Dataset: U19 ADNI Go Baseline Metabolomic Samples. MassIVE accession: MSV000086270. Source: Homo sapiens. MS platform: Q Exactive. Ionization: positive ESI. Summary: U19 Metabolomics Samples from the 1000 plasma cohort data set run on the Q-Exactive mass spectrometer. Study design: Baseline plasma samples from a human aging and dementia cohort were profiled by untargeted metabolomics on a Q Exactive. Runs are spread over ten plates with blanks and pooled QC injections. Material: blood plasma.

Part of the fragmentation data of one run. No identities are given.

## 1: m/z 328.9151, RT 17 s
#1 80.9482/1000
#2 82.9453/311
#3 96.9220/51
#4 135.0027/310
#5 162.0499/196
#6 203.0523/295
#7 212.9741/55
#8 212.9989/120
#9 214.0060/82
#10 234.9810/236
#11 271.9639/73

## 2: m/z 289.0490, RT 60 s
#1 61.0353/48
#2 63.9527/51
#3 79.8844/60
#4 90.9770/166
#5 174.0224/97
#6 186.0226/61
#7 202.1252/65
#8 214.1179/64
#9 217.0646/175
#10 261.0540/1000
#11 279.0645/174

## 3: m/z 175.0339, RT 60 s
#1 55.9351/131
#2 70.0657/52
#3 70.9584/56
#4 78.9975/117
#5 88.9688/187
#6 90.9481/87
#7 97.0078/216
#8 106.9921/521
#9 107.9506/63
#10 125.0024/1000
#11 125.9608/83
#12 126.9553/75
#13 128.9507/670
#14 133.9263/58
#15 135.9451/264
#16 146.9610/430
#17 148.0178/84
#18 151.9372/86
#19 153.9555/128
#20 158.0026/297
#21 158.9610/92
#22 175.0338/311

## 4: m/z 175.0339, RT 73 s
#1 55.9351/168
#2 78.9975/95
#3 88.9688/131
#4 97.0080/211
#5 106.9921/732
#6 107.9504/65
#7 125.0024/1000
#8 125.9610/115
#9 128.9506/605
#10 130.0079/53
#11 133.9268/84
#12 133.9497/52
#13 134.0027/56
#14 135.9451/249
#15 146.0595/68
#16 146.9610/251
#17 148.0179/57
#18 153.9556/102
#19 158.0025/378
#20 158.9607/61
#21 166.0290/55
#22 175.0338/275

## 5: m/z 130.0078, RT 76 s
#1 71.0497/47
#2 71.9298/180
#3 72.9376/292
#4 78.9974/250
#5 84.0448/290
#6 84.0812/216
#7 86.0967/84
#8 87.0045/45
#9 88.0045/84
#10 88.9530/183
#11 89.9401/221
#12 90.9480/74
#13 97.0078/1000
#14 102.0131/53
#15 102.0220/92
#16 107.0012/46
#17 107.9506/339
#18 113.9637/271
#19 120.0236/215
#20 125.9608/233

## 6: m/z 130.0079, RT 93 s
#1 57.0705/43
#2 71.9299/214
#3 72.9377/279
#4 74.0242/47
#5 74.0971/69
#6 78.9975/229
#7 84.0448/290
#8 84.0812/232
#9 86.0968/63
#10 87.0044/100
#11 88.9529/135
#12 89.9401/164
#13 90.9481/111
#14 97.0079/1000
#15 102.0222/85
#16 106.0042/47
#17 107.0010/79
#18 107.9506/391
#19 113.9638/236
#20 120.0234/213
#21 122.0191/44
#22 125.9609/177

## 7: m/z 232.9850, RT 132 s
#1 125.9357/121
#2 153.0284/1000
#3 154.0318/79
#4 199.0965/63
#5 232.9850/827

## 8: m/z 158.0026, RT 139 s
#1 55.9351/393
#2 72.0813/48
#3 72.9377/138
#4 78.9975/177
#5 88.9688/106
#6 90.9480/166
#7 90.9769/210
#8 97.0078/480
#9 98.0967/52
#10 106.9921/897
#11 107.9505/129
#12 111.9684/52
#13 113.9637/553
#14 125.0024/1000
#15 125.9609/71
#16 128.9506/597
#17 131.9741/185
#18 135.9451/279
#19 141.9584/41
#20 146.9610/206
#21 153.9555/83

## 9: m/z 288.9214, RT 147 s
#1 90.9770/1000
#2 98.9109/64
#3 110.9475/57
#4 164.9205/198
#5 169.0855/67
#6 170.7970/70
#7 195.1005/65
#8 220.9337/334
#9 222.8796/90
#10 235.1812/79
#11 278.2743/63

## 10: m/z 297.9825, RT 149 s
#1 120.0032/720
#2 126.9879/45
#3 212.1158/53
#4 240.0238/1000
#5 241.0273/128
#6 259.9261/54
#7 262.0057/272

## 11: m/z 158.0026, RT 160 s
#1 55.9351/311
#2 70.9584/43
#3 72.0814/90
#4 72.9377/125
#5 78.9975/176
#6 88.9688/100
#7 90.9480/104
#8 90.9770/205
#9 97.0079/548
#10 98.0967/73
#11 106.9921/934
#12 107.9505/70
#13 111.9685/43
#14 113.9637/494
#15 125.0024/1000
#16 125.9610/56
#17 128.9507/486
#18 131.9740/179
#19 135.9451/227
#20 141.9584/46
#21 146.9611/184
#22 153.9557/82

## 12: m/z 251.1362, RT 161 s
#1 54.9099/47
#2 59.0498/483
#3 80.9482/86
#4 117.0910/84
#5 155.0675/44
#6 184.8885/72
#7 191.1039/1000
#8 192.1077/96

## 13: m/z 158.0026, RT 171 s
#1 55.9351/281
#2 72.0813/103
#3 72.9377/119
#4 78.9975/194
#5 88.9688/66
#6 90.9481/95
#7 90.9770/253
#8 97.0079/472
#9 98.0968/89
#10 106.9921/824
#11 107.9506/86
#12 113.9637/479
#13 125.0024/1000
#14 125.9609/72
#15 128.9506/485
#16 131.9740/156
#17 135.9452/203
#18 146.9610/120
#19 153.9555/71

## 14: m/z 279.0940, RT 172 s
#1 80.9483/224
#2 82.9453/84
#3 89.1111/22
#4 90.9769/43
#5 93.0995/23
#6 149.0230/94
#7 155.0697/42
#8 164.9204/32
#9 165.8947/23
#10 187.7715/28
#11 191.8862/28
#12 219.0563/199
#13 220.7901/26
#14 242.9305/28
#15 261.1322/42
#16 279.0927/1000

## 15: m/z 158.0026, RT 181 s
#1 55.9351/288
#2 70.0658/64
#3 70.9585/62
#4 72.0813/131
#5 72.9377/96
#6 78.9975/167
#7 88.9688/94
#8 90.9480/116
#9 90.9769/396
#10 97.0078/448
#11 98.0966/115
#12 106.9921/893
#13 107.9506/124
#14 113.9637/495
#15 114.9714/40
#16 125.0024/1000
#17 125.9610/68
#18 128.9506/382
#19 131.9740/146
#20 135.9452/235
#21 146.9611/142
#22 153.9558/51

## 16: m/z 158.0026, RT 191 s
#1 55.9351/271
#2 72.0813/190
#3 72.9376/100
#4 78.9975/180
#5 88.9688/78
#6 90.9479/97
#7 90.9770/489
#8 97.0079/527
#9 98.0966/124
#10 106.9921/909
#11 107.9505/81
#12 113.9637/420
#13 125.0024/1000
#14 128.9506/355
#15 131.9739/193
#16 135.9451/192
#17 141.1384/42
#18 146.9609/123
#19 153.9555/68

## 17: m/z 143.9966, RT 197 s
#1 72.0813/152
#2 84.9601/572
#3 85.0764/46
#4 98.0603/40
#5 100.1123/1000
#6 102.9705/97
#7 103.9558/78
#8 114.1152/379
#9 115.1186/42
#10 120.0235/131
#11 121.9661/250
#12 122.0191/44

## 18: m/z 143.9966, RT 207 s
#1 58.0658/44
#2 72.0813/182
#3 84.9601/449
#4 85.0764/44
#5 98.0967/48
#6 100.1123/1000
#7 102.9704/80
#8 103.9557/63
#9 114.1152/347
#10 120.0236/110
#11 121.9660/278

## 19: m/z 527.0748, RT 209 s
#1 58.9433/44
#2 64.9303/45
#3 74.0076/47
#4 97.9406/47
#5 128.9532/53
#6 139.8809/56
#7 192.1431/56
#8 195.0751/171
#9 210.0366/52
#10 215.1787/73
#11 246.1365/53
#12 275.0317/1000
#13 276.0345/124

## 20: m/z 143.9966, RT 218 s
#1 58.0658/46
#2 72.0813/190
#3 84.9601/480
#4 98.0967/45
#5 100.1123/1000
#6 101.1156/42
#7 102.9704/94
#8 103.9558/76
#9 114.1152/301
#10 120.0235/110
#11 121.9661/289

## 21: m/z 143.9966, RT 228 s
#1 62.9297/43
#2 72.0813/194
#3 84.9601/399
#4 98.0967/44
#5 100.1123/1000
#6 102.9704/65
#7 103.9558/67
#8 114.1152/247
#9 120.0235/91
#10 121.9661/296
#11 122.0190/50

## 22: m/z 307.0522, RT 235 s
#1 57.0341/60
#2 57.9191/61
#3 59.9992/61
#4 73.8756/64
#5 80.9482/217
#6 82.9453/76
#7 90.9769/547
#8 128.9533/72
#9 193.8602/118
#10 263.0626/275
#11 307.0522/1000

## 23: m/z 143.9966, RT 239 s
#1 62.9297/51
#2 72.0813/164
#3 79.0184/47
#4 84.9601/300
#5 98.0966/42
#6 100.1123/1000
#7 102.9704/58
#8 103.9557/78
#9 114.1152/232
#10 120.0237/86
#11 121.9661/362

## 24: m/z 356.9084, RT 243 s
#1 80.9483/117
#2 87.9747/41
#3 90.9770/1000
#4 96.9218/45
#5 179.9109/47
#6 184.8897/51
#7 220.9341/691
#8 270.0594/47
#9 277.1921/45
#10 288.9209/239
#11 300.2435/45
#12 329.0626/46

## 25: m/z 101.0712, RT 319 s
#1 56.9655/87
#2 59.0610/1000
#3 60.0450/454
#4 61.0403/62
#5 74.0969/74
#6 79.0183/43
#7 101.0712/52

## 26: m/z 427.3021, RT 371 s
#1 73.0935/60
#2 80.9483/247
#3 90.9771/383
#4 96.9220/117
#5 96.9270/73
#6 113.8927/64
#7 118.0097/65
#8 119.1521/70
#9 132.1434/64
#10 158.9639/79
#11 194.1107/64
#12 229.8859/65
#13 313.8546/63
#14 427.3021/1000

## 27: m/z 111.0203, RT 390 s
#1 70.0656/46
#2 72.9377/64
#3 77.9992/99
#4 83.0608/45
#5 87.0044/1000
#6 88.0045/805
#7 89.0023/332
#8 96.0096/164
#9 97.0098/511
#10 98.0074/237

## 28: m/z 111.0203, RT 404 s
#1 69.0452/40
#2 70.0656/59
#3 72.9376/61
#4 77.9992/104
#5 87.0044/1000
#6 88.0046/763
#7 89.0023/487
#8 90.9480/45
#9 96.0097/120
#10 97.0098/501
#11 98.0075/256

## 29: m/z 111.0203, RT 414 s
#1 69.0453/46
#2 70.0293/52
#3 70.0657/118
#4 72.9375/51
#5 77.9992/42
#6 83.0607/58
#7 87.0044/912
#8 88.0046/1000
#9 89.0023/494
#10 96.0096/143
#11 97.0098/557
#12 98.0075/268

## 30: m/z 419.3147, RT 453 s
#1 57.0706/377
#2 71.0861/1000
#3 72.0894/54
#4 85.1016/391
#5 149.0230/952
#6 150.0267/112
#7 297.8276/41
